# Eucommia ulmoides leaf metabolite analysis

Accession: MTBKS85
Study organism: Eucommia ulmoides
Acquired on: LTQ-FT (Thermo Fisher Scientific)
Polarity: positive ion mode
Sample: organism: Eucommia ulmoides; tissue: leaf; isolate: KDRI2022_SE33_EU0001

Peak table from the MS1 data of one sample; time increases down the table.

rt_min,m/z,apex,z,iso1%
14.83,651.248,1.6e4,-,-
14.87,561.166,5.5e4,-,-
14.87,929.791,2.0e4,2,75
14.90,701.230,5.7e4,1,41
14.90,756.224,4.5e4,2,82
14.90,719.240,3.9e4,1,42
14.90,759.195,3.3e4,1,44
14.90,759.219,2.8e4,1,45
14.90,951.283,2.6e4,2,84
14.90,754.240,2.4e4,1,42
14.90,754.264,1.9e4,1,41
14.90,1149.350,1.6e4,-,-
14.93,583.160,5.4e4,2,42
14.93,409.153,2.6e4,-,-
14.93,737.238,1.6e4,1,47
14.93,374.116,1.5e4,-,-
14.96,778.219,4.6e4,2,74
14.96,973.278,2.4e4,2,111
14.96,745.206,2.3e4,1,54
14.96,1168.337,1.6e4,-,-
14.96,1144.394,1.4e4,-,-
14.99,798.253,4.6e4,1,29
14.99,995.273,4.4e4,2,96
14.99,803.207,4.2e4,1,33
14.99,781.227,3.8e4,-,-
14.99,355.102,3.0e4,-,-
14.99,745.182,2.9e4,1,55
14.99,583.167,1.9e4,-,-
14.99,639.250,1.7e4,-,-
14.99,211.060,1.4e4,-,-
15.02,781.200,5.8e4,1,31
15.02,413.094,5.5e4,1,17
15.02,408.139,5.4e4,1,13
15.02,798.225,5.4e4,1,33
15.02,803.180,4.9e4,1,31
15.02,1193.340,4.4e4,1,47
15.02,1188.384,4.2e4,1,57
15.02,1171.358,4.1e4,-,-
15.02,657.261,4.1e4,1,31
15.02,1190.330,3.5e4,2,87
15.02,373.103,3.5e4,1,13
15.02,408.146,3.4e4,-,-
15.02,373.110,2.6e4,-,-
15.02,462.161,1.6e4,-,-
15.02,204.072,1.5e4,-,-
15.02,565.156,1.4e4,-,-
15.02,800.200,1.4e4,-,-
15.05,235.181,6.6e4,1,15
15.05,413.101,4.2e4,-,-
15.05,308.001,4.0e4,-,-
15.05,410.097,3.8e4,2,29
15.05,380.032,3.7e4,1,21
15.05,235.177,2.8e4,-,-
15.05,475.076,2.6e4,-,-
15.05,311.113,2.3e4,-,-
15.05,999.400,2.3e4,1,56
15.05,235.178,2.1e4,-,-
15.05,408.156,1.9e4,-,-
15.05,695.237,1.6e4,-,-
15.05,883.210,1.4e4,1,38
15.05,311.995,1.4e4,-,-
15.05,673.255,1.3e4,-,-
15.08,309.998,4.0e4,-,-
15.11,587.253,7.7e4,-,-
15.11,305.118,5.9e4,-,-
15.11,300.159,4.1e4,-,-
15.11,539.294,3.8e4,1,28
15.11,300.163,2.4e4,-,-
15.11,711.202,2.2e4,-,-
15.11,376.035,2.2e4,-,-
15.11,333.116,1.6e4,-,-
15.11,723.232,1.6e4,-,-
15.11,679.243,1.5e4,1,48
15.11,328.160,1.4e4,-,-
15.13,1125.686,1.4e4,-,-
15.18,328.160,2.0e4,-,-
15.24,531.168,1.7e4,-,-
15.24,424.181,1.5e4,-,-
15.24,429.137,1.3e4,-,-
15.27,235.181,5.0e4,-,-
15.27,377.042,2.2e4,-,-
15.27,509.283,1.3e4,-,-
15.33,235.181,5.0e4,-,-
15.33,364.160,3.9e4,-,-
15.36,399.126,3.7e4,1,15
15.42,275.110,3.9e4,1,11
15.42,509.284,2.1e4,1,22
15.42,377.041,1.8e4,-,-
15.45,527.231,2.7e4,-,-
15.45,275.105,1.5e4,-,-
15.48,379.039,1.4e4,-,-
15.50,810.918,6.4e4,-,-
15.50,235.180,5.8e4,-,-
15.50,883.210,2.7e4,1,44
15.50,333.116,2.1e4,1,22
15.50,810.400,2.0e4,-,-
15.53,1123.679,4.9e4,1,67
15.53,531.169,3.4e4,1,21
15.53,380.032,3.3e4,-,-
15.53,526.213,3.2e4,1,27
